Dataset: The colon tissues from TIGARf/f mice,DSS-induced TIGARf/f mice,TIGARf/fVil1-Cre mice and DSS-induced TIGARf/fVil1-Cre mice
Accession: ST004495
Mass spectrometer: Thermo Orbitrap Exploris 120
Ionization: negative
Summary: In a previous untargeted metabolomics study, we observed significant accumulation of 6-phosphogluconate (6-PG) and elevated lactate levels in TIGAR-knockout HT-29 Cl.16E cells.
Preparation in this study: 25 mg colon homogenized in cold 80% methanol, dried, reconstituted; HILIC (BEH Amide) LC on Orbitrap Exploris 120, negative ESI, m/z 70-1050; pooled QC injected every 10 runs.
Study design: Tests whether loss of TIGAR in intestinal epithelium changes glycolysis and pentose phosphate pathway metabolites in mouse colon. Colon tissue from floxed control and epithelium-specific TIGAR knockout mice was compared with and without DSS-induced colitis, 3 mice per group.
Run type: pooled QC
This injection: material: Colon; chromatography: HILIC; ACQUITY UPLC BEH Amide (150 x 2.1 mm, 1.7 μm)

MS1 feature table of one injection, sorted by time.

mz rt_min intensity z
760.4910 0.96 3.0e5 -
481.2988 0.97 3.9e6 1
421.2025 0.97 2.1e6 1
424.1771 0.97 1.0e6 1
580.3389 0.97 9.8e5 -
596.3338 0.97 7.1e5 -
740.5225 0.97 6.8e5 1
395.2434 0.97 6.3e5 -
738.5073 0.97 5.4e5 1
734.4115 0.97 4.9e5 -
509.3299 0.97 3.5e5 1
489.2777 0.97 3.3e5 -
736.4913 0.97 3.1e5 1
507.3143 0.97 2.8e5 -
603.3392 0.98 3.9e7 1
543.2960 0.98 6.1e6 1
441.2522 0.98 3.6e6 1
410.1613 0.98 1.6e6 1
700.4358 0.98 1.6e6 -
908.4064 0.98 1.3e6 1
403.1791 0.98 1.2e6 1
557.4059 0.98 7.4e5 1
434.2655 0.98 7.3e5 -
588.3291 0.98 5.6e5 -
410.2208 0.98 5.5e5 -
401.0895 0.98 5.2e5 1
418.1044 0.98 4.8e5 -
891.3915 0.98 4.5e5 1
526.2807 0.98 4.3e5 -
911.3779 0.98 4.2e5 1
475.2366 0.98 4.0e5 -
585.4372 0.98 3.7e5 1
687.3733 0.98 3.5e5 1
495.3147 0.98 3.3e5 -
563.3046 0.98 3.3e5 -
439.1094 0.98 2.9e5 -
423.1611 0.98 2.8e5 -
437.2397 0.98 2.7e5 -
500.1080 0.98 2.5e5 -
443.1357 0.98 2.4e5 -
